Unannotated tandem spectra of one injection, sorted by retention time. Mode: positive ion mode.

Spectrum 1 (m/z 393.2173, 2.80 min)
<peaks>
- 311.171 100.0
- 329.176 92.1
- 309.150 83.9
- 347.190 78.1
- 149.027 76.8
- 177.088 73.2
- 335.166 69.4
- 327.161 66.9
- 333.156 55.8
- 337.195 50.0
</peaks>

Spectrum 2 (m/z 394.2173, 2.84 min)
<peaks>
- 394.214 100.0
- 347.191 43.5
- 307.138 35.6
- 329.181 28.2
- 317.185 26.6
- 164.989 23.8
- 354.204 21.3
- 149.026 21.1
- 327.168 20.8
- 311.170 19.4
</peaks>

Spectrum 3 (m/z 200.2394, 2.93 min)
<peaks>
- 200.240 100.0
- 116.145 13.1
- 116.976 7.4
- 96.941 6.4
- 90.948 5.6
- 91.054 5.6
- 119.064 4.8
- 106.994 4.6
- 114.124 4.6
- 171.035 4.6
</peaks>

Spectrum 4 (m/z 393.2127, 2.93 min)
<peaks>
- 393.213 100.0
- 327.164 10.6
- 329.184 8.7
- 347.193 8.0
- 311.166 7.4
- 149.025 7.0
- 331.224 6.1
- 309.152 5.6
- 312.168 5.4
- 307.144 4.7
</peaks>

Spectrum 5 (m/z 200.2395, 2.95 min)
<peaks>
- 200.240 100.0
- 116.145 18.8
- 91.056 11.2
- 117.146 10.2
- 91.072 9.4
- 93.070 9.4
- 125.023 8.0
- 102.097 7.1
- 144.068 7.1
- 111.974 6.9
</peaks>

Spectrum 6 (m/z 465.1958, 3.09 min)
<peaks>
- 465.195 100.0
- 407.188 49.2
- 238.074 15.3
- 408.195 13.5
- 349.183 10.3
- 389.175 9.5
- 247.083 9.3
- 313.205 8.9
- 339.230 8.4
- 185.057 8.3
</peaks>

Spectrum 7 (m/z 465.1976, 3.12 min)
<peaks>
- 465.199 100.0
- 407.191 39.2
- 408.193 12.7
- 184.946 11.2
- 321.163 10.9
- 116.988 8.8
- 363.171 8.7
- 295.195 8.6
- 236.079 8.2
- 222.078 7.9
</peaks>

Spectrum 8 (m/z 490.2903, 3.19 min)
<peaks>
- 103.042 100.0
- 207.101 28.8
- 89.060 28.1
- 133.090 25.1
- 147.068 19.2
- 295.192 19.2
- 219.068 19.1
- 312.190 18.6
- 337.210 16.1
- 335.198 14.6
</peaks>

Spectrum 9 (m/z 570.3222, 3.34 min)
<peaks>
- 156.013 100.0
- 570.321 95.2
- 285.023 58.0
- 287.019 24.5
- 108.044 10.6
- 157.016 8.9
- 158.008 6.3
- 288.020 5.7
- 286.024 5.6
- 92.049 4.2
</peaks>

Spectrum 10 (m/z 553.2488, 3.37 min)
<peaks>
- 553.249 100.0
- 495.244 32.5
- 533.773 20.3
- 339.236 17.9
- 247.088 17.3
- 151.045 16.5
- 315.103 16.1
- 411.206 15.5
- 289.117 14.5
- 348.335 14.5
</peaks>

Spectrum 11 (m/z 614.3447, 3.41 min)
<peaks>
- 614.344 100.0
- 333.149 13.0
- 335.166 11.6
- 337.207 9.6
- 319.196 5.7
- 155.986 4.6
- 255.078 4.5
- 321.210 3.9
- 91.058 3.7
- 338.850 3.7
</peaks>

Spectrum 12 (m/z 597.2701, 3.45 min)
<peaks>
- 597.271 100.0
- 317.181 72.3
- 337.204 35.9
- 335.189 31.2
- 319.197 24.1
- 539.264 20.4
- 318.184 17.5
- 315.161 12.3
- 338.189 12.1
- 245.030 11.3
</peaks>

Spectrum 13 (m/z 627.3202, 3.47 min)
<peaks>
- 627.319 100.0
- 569.315 9.8
- 321.219 8.1
- 339.220 7.7
- 251.012 6.7
- 570.312 6.7
- 625.500 6.7
- 336.200 6.5
- 624.042 6.5
- 103.040 5.1
</peaks>

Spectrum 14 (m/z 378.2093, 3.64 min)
<peaks>
- 335.166 100.0
- 355.190 62.5
- 337.184 59.4
- 313.208 54.2
- 333.159 53.0
- 339.221 52.7
- 331.216 44.2
- 131.003 35.9
- 170.998 35.7
- 338.185 27.6
</peaks>

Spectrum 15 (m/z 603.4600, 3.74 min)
<peaks>
- 339.219 100.0
- 319.195 91.9
- 337.206 91.2
- 321.209 78.2
- 357.228 53.6
- 338.211 25.3
- 320.200 18.7
- 317.177 18.5
- 318.192 18.5
- 83.095 17.1
</peaks>

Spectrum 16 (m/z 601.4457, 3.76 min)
<peaks>
- 337.206 100.0
- 319.193 42.6
- 339.219 36.3
- 317.179 32.2
- 335.190 22.6
- 357.223 19.0
- 355.209 18.6
- 321.211 16.6
- 338.207 16.2
- 336.193 13.3
</peaks>

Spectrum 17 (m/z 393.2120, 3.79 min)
<peaks>
- 149.027 100.0
- 393.208 52.3
- 347.192 43.1
- 309.153 42.4
- 327.168 39.0
- 311.173 34.6
- 192.995 32.1
- 331.212 32.1
- 353.181 31.9
- 337.204 30.1
</peaks>

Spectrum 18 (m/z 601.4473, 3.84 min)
<peaks>
- 337.206 100.0
- 339.221 77.2
- 317.177 44.7
- 319.190 42.8
- 355.215 29.5
- 338.207 26.6
- 357.233 25.9
- 321.211 21.4
- 320.192 19.5
- 335.190 18.6
</peaks>

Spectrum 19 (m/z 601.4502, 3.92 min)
<peaks>
- 337.204 100.0
- 339.221 65.9
- 319.195 63.2
- 317.179 50.0
- 357.235 40.6
- 321.207 30.0
- 109.103 16.0
- 355.849 14.8
- 318.194 14.6
- 320.206 14.0
</peaks>

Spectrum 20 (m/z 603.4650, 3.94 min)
<peaks>
- 319.194 100.0
- 337.205 84.6
- 339.221 80.9
- 321.211 56.5
- 338.212 53.9
- 357.228 41.0
- 317.180 35.1
- 336.193 28.3
- 335.188 25.1
- 322.212 21.4
</peaks>

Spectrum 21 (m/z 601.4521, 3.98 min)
<peaks>
- 337.205 100.0
- 319.194 73.1
- 317.179 59.0
- 339.220 56.2
- 338.210 29.3
- 321.206 20.3
- 320.197 20.0
- 335.186 19.2
- 318.184 17.5
- 343.192 17.5
</peaks>

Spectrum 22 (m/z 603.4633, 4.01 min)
<peaks>
- 337.203 100.0
- 339.221 84.5
- 321.211 48.3
- 319.191 47.1
- 340.229 38.4
- 357.231 31.3
- 320.201 18.5
- 331.215 15.8
- 317.183 15.0
- 322.208 14.3
</peaks>

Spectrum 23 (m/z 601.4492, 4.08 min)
<peaks>
- 337.203 100.0
- 319.193 78.2
- 339.219 65.2
- 317.180 50.0
- 335.186 33.7
- 321.210 28.1
- 357.233 26.3
- 338.208 24.9
- 340.216 20.8
- 320.198 19.7
</peaks>

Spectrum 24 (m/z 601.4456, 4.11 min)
<peaks>
- 337.207 100.0
- 319.194 50.3
- 339.218 44.5
- 317.175 30.6
- 335.190 22.4
- 321.209 20.4
- 320.202 17.8
- 338.207 16.3
- 357.233 14.0
- 318.176 13.7
</peaks>

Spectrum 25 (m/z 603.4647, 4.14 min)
<peaks>
- 337.205 100.0
- 339.221 76.9
- 319.195 37.8
- 355.210 31.3
- 357.229 29.8
- 317.183 26.9
- 338.210 25.6
- 321.213 24.5
- 322.213 18.2
- 323.187 15.9
</peaks>

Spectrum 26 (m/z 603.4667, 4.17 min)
<peaks>
- 339.220 100.0
- 337.205 92.7
- 319.193 49.9
- 321.209 34.9
- 338.208 23.8
- 335.192 20.6
- 357.232 19.0
- 320.197 15.1
- 318.179 14.0
- 340.224 13.7
</peaks>

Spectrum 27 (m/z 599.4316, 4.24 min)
<peaks>
- 337.205 100.0
- 319.195 67.4
- 317.180 58.2
- 335.190 49.8
- 339.223 45.3
- 336.195 35.9
- 338.210 34.4
- 357.229 18.9
- 315.162 17.7
- 321.209 17.2
</peaks>

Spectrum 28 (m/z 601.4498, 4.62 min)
<peaks>
- 337.205 100.0
- 319.194 91.8
- 339.222 72.9
- 335.190 56.7
- 317.176 47.0
- 338.215 39.8
- 320.206 38.5
- 321.204 28.7
- 336.179 25.7
- 355.219 23.5
</peaks>

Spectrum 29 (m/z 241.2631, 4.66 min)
<peaks>
- 200.237 100.0
- 201.240 18.1
- 116.142 17.4
- 186.222 10.6
- 198.223 9.9
- 97.993 8.4
- 138.969 7.8
- 113.063 7.6
- 158.196 7.4
- 152.116 7.2
</peaks>

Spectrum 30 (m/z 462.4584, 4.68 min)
<peaks>
- 200.238 100.0
- 201.244 31.1
- 141.961 10.3
- 331.220 7.5
- 338.211 7.1
- 258.996 7.0
- 147.067 6.7
- 357.238 6.6
- 189.066 6.5
- 219.092 6.5
</peaks>

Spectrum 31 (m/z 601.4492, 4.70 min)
<peaks>
- 337.204 100.0
- 339.219 65.0
- 319.195 47.2
- 321.211 39.6
- 335.193 33.5
- 317.180 32.4
- 338.211 24.4
- 320.206 24.1
- 355.213 13.8
- 357.229 13.0
</peaks>

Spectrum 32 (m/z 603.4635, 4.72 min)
<peaks>
- 337.205 100.0
- 319.190 84.2
- 339.222 83.9
- 338.210 55.7
- 321.210 47.1
- 357.235 38.5
- 335.191 36.0
- 322.213 34.5
- 317.185 31.2
- 320.195 22.7
</peaks>

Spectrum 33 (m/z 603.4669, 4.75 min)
<peaks>
- 337.204 100.0
- 339.221 77.8
- 319.195 47.5
- 321.212 34.2
- 338.208 25.6
- 355.220 20.6
- 357.232 20.3
- 325.201 18.6
- 335.185 17.5
- 317.182 16.0
</peaks>

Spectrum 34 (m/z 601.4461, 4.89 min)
<peaks>
- 337.205 100.0
- 339.221 51.6
- 319.196 46.3
- 338.210 37.0
- 317.176 30.9
- 355.213 24.3
- 335.190 23.4
- 336.189 21.1
- 357.239 20.5
- 320.201 20.0
</peaks>

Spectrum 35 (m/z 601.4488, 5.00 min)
<peaks>
- 337.206 100.0
- 319.194 48.5
- 339.221 35.5
- 317.177 34.4
- 338.211 29.0
- 355.219 26.8
- 321.217 19.7
- 335.193 18.7
- 320.199 18.4
- 343.187 12.6
</peaks>

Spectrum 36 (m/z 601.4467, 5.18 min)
<peaks>
- 337.204 100.0
- 339.220 92.4
- 321.212 64.1
- 338.210 46.2
- 319.191 33.7
- 317.182 32.4
- 335.188 25.9
- 320.197 21.3
- 318.186 18.8
- 340.219 16.1
</peaks>

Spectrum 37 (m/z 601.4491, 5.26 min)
<peaks>
- 337.205 100.0
- 319.194 45.3
- 339.220 32.1
- 338.205 22.5
- 335.192 20.9
- 317.180 19.9
- 355.212 13.3
- 318.179 12.5
- 321.200 12.4
- 336.193 10.1
</peaks>

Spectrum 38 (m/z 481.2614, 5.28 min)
<peaks>
- 481.263 100.0
- 339.222 24.2
- 321.208 18.4
- 137.031 12.0
- 341.234 11.6
- 337.205 11.4
- 198.017 11.1
- 111.146 11.0
- 377.030 11.0
- 191.020 10.6
</peaks>

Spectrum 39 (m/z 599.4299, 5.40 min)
<peaks>
- 337.205 100.0
- 319.194 56.1
- 317.179 47.9
- 335.188 35.0
- 338.211 20.3
- 321.219 19.7
- 355.211 17.8
- 339.218 17.7
- 318.186 15.4
- 320.194 15.1
</peaks>

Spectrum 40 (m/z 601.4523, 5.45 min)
<peaks>
- 337.206 100.0
- 319.196 58.2
- 339.221 47.0
- 317.174 40.4
- 335.191 38.1
- 338.208 37.5
- 321.209 31.9
- 357.223 18.0
- 336.190 15.2
- 318.183 14.5
</peaks>

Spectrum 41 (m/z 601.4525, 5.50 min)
<peaks>
- 337.204 100.0
- 319.195 59.1
- 317.179 52.0
- 339.221 46.7
- 338.209 36.2
- 335.183 34.7
- 321.207 33.7
- 318.189 31.0
- 355.207 27.3
- 357.227 22.9
</peaks>

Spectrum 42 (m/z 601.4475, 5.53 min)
<peaks>
- 337.206 100.0
- 317.178 69.8
- 339.221 61.8
- 319.193 52.2
- 335.191 42.2
- 320.203 20.8
- 357.228 17.2
- 340.228 16.8
- 598.263 16.5
- 325.196 16.0
</peaks>

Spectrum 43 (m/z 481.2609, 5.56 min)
<peaks>
- 481.261 100.0
- 267.109 19.3
- 321.208 16.4
- 319.191 13.7
- 339.222 13.4
- 109.060 12.4
- 136.940 11.3
- 373.215 11.3
- 355.189 11.0
- 191.149 10.7
</peaks>

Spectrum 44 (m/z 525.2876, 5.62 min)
<peaks>
- 525.288 100.0
- 331.209 19.4
- 97.037 17.2
- 337.203 17.0
- 159.003 16.2
- 467.270 15.9
- 497.140 15.9
- 170.994 14.9
- 329.674 14.9
- 256.051 14.7
</peaks>

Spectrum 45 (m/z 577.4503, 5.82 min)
<peaks>
- 270.316 100.0
- 271.319 51.8
- 337.207 26.4
- 319.191 18.8
- 321.205 18.5
- 186.220 17.7
- 339.219 16.3
- 323.217 12.4
- 324.228 10.9
- 295.130 10.7
</peaks>

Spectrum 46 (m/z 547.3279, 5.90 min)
<peaks>
- 337.205 100.0
- 339.225 56.0
- 357.232 47.5
- 321.210 41.6
- 319.194 37.4
- 359.242 21.9
- 219.027 20.4
- 322.215 16.3
- 320.203 16.0
- 331.212 15.4
</peaks>

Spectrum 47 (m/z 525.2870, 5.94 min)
<peaks>
- 525.290 100.0
- 265.083 31.1
- 216.058 17.2
- 267.080 17.0
- 182.995 16.6
- 321.204 15.9
- 227.019 15.7
- 455.974 15.7
- 229.081 15.4
- 307.088 15.4
</peaks>

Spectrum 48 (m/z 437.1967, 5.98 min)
<peaks>
- 270.315 100.0
- 339.223 75.2
- 437.193 52.5
- 271.321 41.1
- 159.968 34.6
- 200.236 26.8
- 295.194 22.8
- 225.094 20.3
- 186.222 19.9
- 327.153 19.9
</peaks>

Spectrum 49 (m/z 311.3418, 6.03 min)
<peaks>
- 270.314 100.0
- 186.223 35.2
- 271.320 33.0
- 119.089 17.3
- 187.227 16.8
- 167.979 16.4
- 97.991 16.2
- 97.103 14.0
- 195.174 13.5
- 177.009 13.3
</peaks>

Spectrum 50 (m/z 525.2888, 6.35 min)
<peaks>
- 525.289 100.0
- 331.221 15.3
- 337.203 13.3
- 523.274 12.9
- 229.072 12.7
- 319.194 11.9
- 338.199 10.7
- 313.200 10.4
- 160.108 10.3
- 246.204 10.3
</peaks>

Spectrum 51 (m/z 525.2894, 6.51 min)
<peaks>
- 525.290 100.0
- 403.115 13.5
- 417.464 12.7
- 338.207 12.3
- 339.216 11.9
- 323.121 11.8
- 357.236 11.6
- 305.002 11.2
- 307.005 10.7
- 291.223 10.3
</peaks>

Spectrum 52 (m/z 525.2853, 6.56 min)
<peaks>
- 525.289 100.0
- 159.001 11.2
- 430.912 11.2
- 97.861 10.9
- 386.035 10.6
- 257.245 10.4
- 289.181 10.4
- 191.970 10.1
- 360.100 9.8
- 217.041 9.6
</peaks>

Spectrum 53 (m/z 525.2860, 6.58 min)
<peaks>
- 525.289 100.0
- 371.003 15.1
- 204.262 14.5
- 355.181 13.8
- 157.910 13.4
- 275.168 13.4
- 369.206 13.4
- 194.867 13.2
- 390.071 13.2
- 386.320 12.8
</peaks>

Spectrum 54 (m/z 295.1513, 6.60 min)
<peaks>
- 186.222 100.0
- 214.251 17.1
- 158.197 12.2
- 138.096 12.0
- 102.128 11.6
- 257.258 11.6
- 130.162 11.3
- 227.097 11.1
- 213.131 11.0
- 195.113 10.7
</peaks>

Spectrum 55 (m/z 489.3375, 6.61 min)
<peaks>
- 489.341 100.0
- 339.220 12.3
- 319.189 10.8
- 179.179 7.0
- 103.040 6.8
- 128.072 6.3
- 188.138 6.2
- 237.141 6.2
- 153.064 6.1
- 100.111 6.0
</peaks>

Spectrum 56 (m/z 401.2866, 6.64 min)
<peaks>
- 401.288 100.0
- 296.292 32.9
- 339.220 29.9
- 283.262 20.0
- 321.209 18.0
- 357.240 17.6
- 340.222 12.0
- 358.231 9.0
- 331.217 8.6
- 297.303 8.1
</peaks>

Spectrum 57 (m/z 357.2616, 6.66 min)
<peaks>
- 357.258 100.0
- 337.202 29.2
- 259.139 19.7
- 296.097 19.7
- 266.279 18.7
- 319.187 16.8
- 173.096 15.3
- 335.193 14.0
- 131.007 12.4
- 146.976 12.3
</peaks>

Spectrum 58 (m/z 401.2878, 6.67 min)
<peaks>
- 401.288 100.0
- 339.219 34.2
- 296.295 24.8
- 283.265 16.6
- 339.154 11.8
- 319.199 10.5
- 399.299 10.4
- 321.212 10.0
- 189.143 9.8
- 297.307 9.7
</peaks>

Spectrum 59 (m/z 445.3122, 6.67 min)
<peaks>
- 445.314 100.0
- 270.309 11.0
- 339.225 10.6
- 95.090 10.4
- 354.699 9.5
- 266.162 9.3
- 133.090 8.9
- 331.215 8.0
- 339.147 8.0
- 293.166 7.9
</peaks>

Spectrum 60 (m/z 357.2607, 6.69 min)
<peaks>
- 357.259 100.0
- 337.200 24.5
- 319.200 19.7
- 139.084 13.8
- 144.050 12.1
- 293.145 11.1
- 206.023 11.0
- 95.106 10.8
- 246.997 10.8
- 296.202 10.5
</peaks>

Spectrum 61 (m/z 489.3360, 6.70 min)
<peaks>
- 489.337 100.0
- 295.199 11.6
- 102.092 11.5
- 333.180 11.1
- 292.040 10.8
- 337.209 9.4
- 379.047 9.4
- 233.072 9.3
- 443.241 9.3
- 165.091 9.1
</peaks>

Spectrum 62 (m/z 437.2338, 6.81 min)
<peaks>
- 437.233 100.0
- 200.237 48.1
- 339.211 26.8
- 359.235 19.2
- 355.213 17.7
- 337.201 17.5
- 270.314 14.8
- 341.239 13.3
- 296.308 12.6
- 182.046 12.5
</peaks>

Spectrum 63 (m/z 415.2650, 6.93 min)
<peaks>
- 415.265 100.0
- 185.010 19.0
- 331.218 15.9
- 313.206 14.9
- 295.139 13.2
- 317.208 13.1
- 332.933 10.9
- 304.061 10.0
- 339.216 10.0
- 380.247 9.6
</peaks>

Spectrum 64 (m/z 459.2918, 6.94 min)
<peaks>
- 459.292 100.0
- 337.201 24.2
- 140.107 14.6
- 84.962 13.8
- 326.031 12.6
- 319.198 12.4
- 318.193 12.1
- 353.957 11.6
- 279.108 11.4
- 341.208 11.1
</peaks>

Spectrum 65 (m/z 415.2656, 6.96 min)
<peaks>
- 415.264 100.0
- 313.203 27.0
- 295.204 23.5
- 337.174 16.2
- 339.226 15.7
- 331.213 15.1
- 337.665 14.5
- 381.924 14.5
- 297.281 13.5
- 368.197 13.4
</peaks>

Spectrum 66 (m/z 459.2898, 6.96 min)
<peaks>
- 459.294 100.0
- 339.220 18.9
- 322.303 15.6
- 321.221 15.4
- 117.093 13.5
- 251.068 12.1
- 300.973 12.0
- 311.359 12.0
- 267.122 11.6
- 320.203 11.6
</peaks>

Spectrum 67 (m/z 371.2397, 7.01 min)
<peaks>
- 371.241 100.0
- 324.327 33.7
- 119.087 21.0
- 161.133 16.5
- 133.104 15.6
- 215.182 15.2
- 205.208 14.0
- 369.375 13.8
- 259.257 12.9
- 96.058 12.8
</peaks>

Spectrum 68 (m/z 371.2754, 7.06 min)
<peaks>
- 371.274 100.0
- 324.330 25.6
- 147.117 12.5
- 119.089 10.0
- 161.132 10.0
- 109.103 9.4
- 350.154 9.3
- 105.074 8.6
- 124.093 8.1
- 369.354 7.7
</peaks>

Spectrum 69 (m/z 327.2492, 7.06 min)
<peaks>
- 327.247 100.0
- 215.254 27.6
- 282.049 26.8
- 124.079 26.3
- 214.249 25.5
- 111.047 23.3
- 97.088 22.5
- 107.086 19.5
- 297.072 18.7
- 225.834 18.2
</peaks>

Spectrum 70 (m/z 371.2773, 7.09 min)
<peaks>
- 371.275 100.0
- 324.324 18.7
- 159.117 15.0
- 325.330 14.4
- 161.138 13.9
- 147.114 10.9
- 119.086 8.3
- 133.097 8.0
- 295.212 7.7
- 329.150 7.4
</peaks>

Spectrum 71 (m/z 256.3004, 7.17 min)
<peaks>
- 256.301 100.0
- 144.177 36.0
- 145.178 17.7
- 186.225 16.3
- 152.973 14.1
- 93.076 13.1
- 187.011 11.9
- 242.049 11.9
- 195.016 11.7
- 89.062 11.4
</peaks>

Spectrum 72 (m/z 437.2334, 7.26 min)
<peaks>
- 437.236 100.0
- 200.236 93.9
- 270.314 37.1
- 201.238 16.4
- 213.091 15.8
- 93.076 15.4
- 339.215 15.4
- 205.038 14.9
- 111.079 14.0
- 53.033 13.8
</peaks>

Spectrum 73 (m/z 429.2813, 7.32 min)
<peaks>
- 429.282 100.0
- 324.323 23.2
- 200.234 5.5
- 325.328 5.5
- 84.959 3.6
- 158.976 3.6
- 115.954 3.4
- 134.016 3.3
- 153.123 3.2
- 293.184 3.2
</peaks>

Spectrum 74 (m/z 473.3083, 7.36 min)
<peaks>
- 473.309 100.0
- 252.071 8.6
- 363.070 6.2
- 413.185 6.0
- 234.988 5.7
- 433.134 5.1
- 433.279 5.1
- 239.157 5.0
- 273.104 5.0
- 278.976 5.0
</peaks>

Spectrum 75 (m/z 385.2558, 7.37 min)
<peaks>
- 385.256 100.0
- 117.946 6.8
- 149.099 6.8
- 359.259 6.8
- 89.062 6.7
- 308.165 6.3
- 383.221 5.7
- 133.087 5.5
- 189.010 5.3
- 282.961 5.3
</peaks>

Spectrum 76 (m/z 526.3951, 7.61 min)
<peaks>
- 327.207 100.0
- 177.117 96.5
- 133.086 65.0
- 355.213 65.0
- 243.064 53.9
- 99.044 52.5
- 151.145 50.4
- 211.931 50.4
- 85.102 48.3
- 155.179 48.3
</peaks>

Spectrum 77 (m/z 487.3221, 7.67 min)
<peaks>
- 487.323 100.0
- 256.292 6.4
- 320.652 5.3
- 151.086 4.4
- 193.086 4.4
- 208.958 4.4
- 165.097 4.2
- 358.151 4.1
- 97.987 4.1
- 443.182 4.1
</peaks>

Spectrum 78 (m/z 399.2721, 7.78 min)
<peaks>
- 399.272 100.0
- 339.226 7.7
- 296.287 6.2
- 185.018 5.4
- 297.307 5.2
- 111.047 4.9
- 194.997 4.9
- 80.951 4.7
- 383.203 4.3
- 160.954 4.1
</peaks>

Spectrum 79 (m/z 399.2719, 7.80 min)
<peaks>
- 399.273 100.0
- 296.300 10.6
- 339.246 4.8
- 118.969 3.7
- 323.212 3.3
- 139.062 3.3
- 118.952 3.2
- 177.028 3.2
- 245.101 3.2
- 339.204 3.2
</peaks>

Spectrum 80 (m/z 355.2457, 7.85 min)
<peaks>
- 355.246 100.0
- 116.019 16.1
- 101.048 15.6
- 97.991 13.9
- 156.967 13.6
- 165.055 13.2
- 215.010 13.2
- 121.104 13.0
- 141.133 12.5
- 311.801 12.5
</peaks>

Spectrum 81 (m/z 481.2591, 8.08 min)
<peaks>
- 481.263 100.0
- 89.060 13.9
- 377.215 13.4
- 242.302 12.9
- 249.314 12.3
- 438.133 11.5
- 225.067 11.3
- 345.812 11.1
- 328.895 10.8
- 212.914 10.6
</peaks>

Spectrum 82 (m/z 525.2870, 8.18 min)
<peaks>
- 525.288 100.0
- 231.917 20.7
- 302.960 18.6
- 282.956 17.7
- 442.806 14.6
- 341.177 14.5
- 421.084 14.3
- 294.966 13.7
- 400.054 13.0
- 423.110 13.0
</peaks>

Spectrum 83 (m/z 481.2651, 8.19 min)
<peaks>
- 481.260 100.0
- 110.980 16.0
- 187.006 15.8
- 276.868 13.0
- 171.002 12.7
- 379.047 12.5
- 244.047 12.3
- 194.010 11.8
- 200.238 11.6
- 233.151 11.6
</peaks>

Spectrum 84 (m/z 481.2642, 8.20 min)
<peaks>
- 481.259 100.0
- 103.060 11.2
- 306.962 9.5
- 255.088 9.0
- 311.713 8.9
- 109.104 8.5
- 180.899 8.5
- 133.088 8.4
- 244.054 8.3
- 252.941 8.2
</peaks>

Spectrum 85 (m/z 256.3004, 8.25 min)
<peaks>
- 256.300 100.0
- 144.172 21.7
- 115.962 12.9
- 98.989 11.5
- 105.074 11.5
- 186.229 11.4
- 117.969 10.4
- 144.944 10.1
- 149.140 9.2
- 102.094 9.0
</peaks>

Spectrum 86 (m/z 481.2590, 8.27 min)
<peaks>
- 481.260 100.0
- 133.081 10.7
- 200.237 10.7
- 173.007 9.7
- 194.922 9.7
- 270.940 9.7
- 373.787 9.6
- 217.002 8.6
- 360.250 8.5
- 183.044 8.4
</peaks>

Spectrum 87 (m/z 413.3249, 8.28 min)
<peaks>
- 413.325 100.0
- 111.083 14.4
- 159.134 12.4
- 203.021 12.2
- 136.062 11.7
- 238.082 11.7
- 171.031 11.4
- 183.186 11.4
- 303.181 11.3
- 370.826 11.3
</peaks>

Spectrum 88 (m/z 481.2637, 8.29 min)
<peaks>
- 481.261 100.0
- 433.275 18.5
- 170.011 12.4
- 256.955 11.8
- 193.988 11.4
- 244.918 10.9
- 312.890 10.8
- 178.135 10.2
- 107.086 10.0
- 138.136 9.9
</peaks>

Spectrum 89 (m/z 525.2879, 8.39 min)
<peaks>
- 525.288 100.0
- 325.005 11.5
- 274.953 11.2
- 247.869 9.7
- 343.122 9.5
- 240.828 9.4
- 282.002 9.3
- 130.161 8.9
- 155.985 8.8
- 157.017 8.6
</peaks>

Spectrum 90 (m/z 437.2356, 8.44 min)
<peaks>
- 200.237 100.0
- 437.234 50.2
- 201.241 28.7
- 270.318 21.2
- 313.169 13.3
- 189.005 9.8
- 200.101 9.5
- 187.001 9.3
- 323.009 7.6
- 272.303 7.1
</peaks>

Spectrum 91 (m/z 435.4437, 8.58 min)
<peaks>
- 200.238 100.0
- 270.317 18.5
- 98.983 16.3
- 201.241 14.7
- 173.010 6.9
- 168.124 5.9
- 190.907 5.2
- 189.005 5.1
- 271.319 5.1
- 261.940 4.9
</peaks>

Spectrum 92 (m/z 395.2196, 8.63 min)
<peaks>
- 174.991 100.0
- 173.011 89.6
- 189.006 75.4
- 185.011 72.3
- 158.996 71.3
- 170.995 59.2
- 209.087 48.4
- 393.214 45.6
- 181.054 44.0
- 131.001 43.9
</peaks>

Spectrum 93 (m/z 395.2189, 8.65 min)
<peaks>
- 174.991 100.0
- 170.996 68.6
- 185.011 64.1
- 189.006 60.6
- 158.995 52.0
- 173.011 48.0
- 393.210 42.9
- 313.169 39.1
- 187.004 38.2
- 184.986 35.6
</peaks>

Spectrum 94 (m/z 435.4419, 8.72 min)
<peaks>
- 200.237 100.0
- 270.317 19.8
- 201.240 17.9
- 98.984 16.2
- 174.990 8.5
- 331.177 8.5
- 189.010 8.3
- 187.001 7.8
- 173.014 6.9
- 313.163 5.3
</peaks>

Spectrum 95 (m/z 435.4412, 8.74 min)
<peaks>
- 200.238 100.0
- 270.316 26.6
- 98.985 24.9
- 201.241 12.3
- 271.321 7.3
- 186.229 4.6
- 170.996 4.2
- 433.296 4.2
- 313.167 4.0
- 367.192 3.4
</peaks>

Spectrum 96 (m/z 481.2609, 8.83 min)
<peaks>
- 481.260 100.0
- 98.985 35.0
- 200.229 15.6
- 242.285 12.3
- 384.068 10.8
- 285.138 9.8
- 265.957 9.6
- 166.086 9.5
- 296.038 9.1
- 135.088 8.9
</peaks>

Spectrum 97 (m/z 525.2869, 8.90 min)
<peaks>
- 525.287 100.0
- 200.235 16.7
- 291.090 12.5
- 399.788 12.3
- 190.018 10.4
- 130.164 10.3
- 303.001 10.3
- 495.835 10.3
- 262.915 10.1
- 405.091 9.9
</peaks>

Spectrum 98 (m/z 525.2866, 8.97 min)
<peaks>
- 525.285 100.0
- 201.233 17.8
- 495.818 16.1
- 200.235 15.9
- 477.109 13.3
- 165.073 13.1
- 156.035 13.0
- 290.954 12.4
- 102.096 12.3
- 214.896 12.1
</peaks>

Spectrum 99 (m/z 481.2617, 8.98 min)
<peaks>
- 481.262 100.0
- 98.984 15.1
- 313.964 14.6
- 134.073 11.0
- 95.087 10.2
- 242.288 9.8
- 397.245 9.6
- 201.241 9.2
- 283.168 9.2
- 97.070 9.1
</peaks>

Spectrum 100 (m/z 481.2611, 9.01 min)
<peaks>
- 481.263 100.0
- 98.991 20.9
- 220.938 16.0
- 242.278 14.5
- 313.027 14.4
- 200.235 11.7
- 81.051 11.3
- 155.950 10.9
- 328.996 10.3
- 441.205 10.3
</peaks>

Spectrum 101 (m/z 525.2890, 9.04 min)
<peaks>
- 525.288 100.0
- 318.994 12.0
- 459.827 10.0
- 347.332 9.4
- 207.192 9.1
- 130.159 8.7
- 441.113 8.6
- 406.088 8.4
- 341.030 8.3
- 362.180 8.3
</peaks>

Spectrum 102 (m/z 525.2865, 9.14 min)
<peaks>
- 525.288 100.0
- 477.818 11.7
- 200.235 10.7
- 114.092 10.0
- 245.182 9.6
- 121.104 9.1
- 155.201 9.1
- 513.989 8.9
- 146.008 8.8
- 299.183 8.6
</peaks>

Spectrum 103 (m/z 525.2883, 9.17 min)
<peaks>
- 525.288 100.0
- 442.813 10.1
- 200.237 10.0
- 270.950 9.4
- 397.823 9.2
- 523.256 9.1
- 477.811 7.4
- 309.972 7.3
- 283.148 7.2
- 284.139 6.8
</peaks>

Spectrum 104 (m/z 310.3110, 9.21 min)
<peaks>
- 310.309 100.0
- 200.240 21.0
- 113.114 14.1
- 137.075 12.4
- 116.118 10.5
- 226.264 10.5
- 186.880 9.8
- 137.096 9.5
- 236.890 9.5
- 255.151 9.5
</peaks>

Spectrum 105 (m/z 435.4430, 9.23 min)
<peaks>
- 200.238 100.0
- 201.240 25.0
- 270.317 12.7
- 271.320 3.7
- 98.987 3.3
- 116.143 3.1
- 115.103 2.1
- 364.268 1.9
- 149.024 1.6
- 52.003 1.5
</peaks>

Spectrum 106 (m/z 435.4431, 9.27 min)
<peaks>
- 200.238 100.0
- 270.315 22.8
- 201.241 17.2
- 98.983 5.0
- 271.320 3.3
- 116.146 2.6
- 315.240 2.0
- 165.076 1.9
- 86.895 1.7
- 107.093 1.6
</peaks>

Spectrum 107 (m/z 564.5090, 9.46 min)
<peaks>
- 130.160 100.0
- 561.365 14.0
- 254.923 11.7
- 128.146 9.4
- 405.098 9.4
- 326.376 9.2
- 379.044 9.0
- 201.244 7.8
- 131.167 6.9
- 133.087 6.9
</peaks>

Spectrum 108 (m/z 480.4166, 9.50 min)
<peaks>
- 98.985 100.0
- 242.283 11.2
- 243.291 10.5
- 200.236 9.2
- 122.095 5.9
- 100.985 5.8
- 99.988 5.5
- 93.070 5.3
- 280.871 4.9
- 478.341 4.7
</peaks>

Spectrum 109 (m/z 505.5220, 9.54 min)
<peaks>
- 270.316 100.0
- 271.319 17.5
- 200.238 10.1
- 186.221 7.2
- 272.320 3.3
- 503.322 2.9
- 270.186 2.7
- 114.124 1.8
- 223.005 1.7
- 270.158 1.7
</peaks>

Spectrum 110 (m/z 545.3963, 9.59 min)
<peaks>
- 200.237 100.0
- 270.316 17.6
- 201.240 17.1
- 271.320 8.0
- 242.287 4.9
- 200.205 3.9
- 272.319 3.7
- 286.263 2.9
- 187.231 2.9
- 102.089 2.8
</peaks>

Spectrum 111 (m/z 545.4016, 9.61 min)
<peaks>
- 200.238 100.0
- 270.315 42.0
- 201.243 22.7
- 271.318 13.0
- 242.282 7.3
- 116.143 5.7
- 311.120 3.8
- 270.106 3.6
- 202.240 3.2
- 164.984 3.0
</peaks>

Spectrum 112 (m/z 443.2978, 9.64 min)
<peaks>
- 443.298 100.0
- 200.238 69.2
- 204.136 14.0
- 184.894 13.8
- 130.160 13.0
- 132.838 13.0
- 98.062 12.6
- 249.082 12.6
- 114.116 11.9
- 195.119 11.9
</peaks>

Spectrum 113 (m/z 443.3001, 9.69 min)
<peaks>
- 443.296 100.0
- 200.239 40.4
- 188.990 17.9
- 99.042 15.1
- 116.151 14.8
- 182.196 14.0
- 201.238 13.3
- 130.160 12.4
- 84.049 12.0
- 225.046 12.0
</peaks>

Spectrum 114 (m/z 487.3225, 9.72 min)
<peaks>
- 487.325 100.0
- 200.239 29.0
- 100.117 12.6
- 211.058 12.3
- 454.082 12.1
- 219.101 11.2
- 109.008 10.9
- 144.177 10.5
- 156.010 10.5
- 163.069 10.1
</peaks>

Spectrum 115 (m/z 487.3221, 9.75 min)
<peaks>
- 487.326 100.0
- 256.309 11.6
- 200.246 9.9
- 456.012 9.8
- 218.878 8.3
- 217.102 7.4
- 145.023 7.3
- 187.033 7.2
- 351.244 7.1
- 173.117 6.9
</peaks>

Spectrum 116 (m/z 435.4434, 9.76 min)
<peaks>
- 200.238 100.0
- 270.317 27.1
- 201.240 18.5
- 98.985 8.3
- 271.320 3.7
- 116.144 3.0
- 202.240 2.6
- 107.087 1.5
- 172.210 1.4
- 163.080 1.4
</peaks>

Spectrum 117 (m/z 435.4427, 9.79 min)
<peaks>
- 200.238 100.0
- 98.985 21.1
- 270.317 21.0
- 201.243 12.6
- 271.318 7.3
- 116.144 5.6
- 85.100 1.5
- 433.246 1.5
- 107.088 1.4
- 114.980 1.2
</peaks>

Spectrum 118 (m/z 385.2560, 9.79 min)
<peaks>
- 385.256 100.0
- 105.069 20.7
- 200.235 18.3
- 383.327 14.2
- 155.100 12.8
- 89.060 11.7
- 151.086 11.6
- 109.064 11.1
- 101.964 11.0
- 335.900 11.0
</peaks>

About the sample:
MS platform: maXis
This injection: run type: blank
Data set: Cave Bacteria Metabolic Profiling
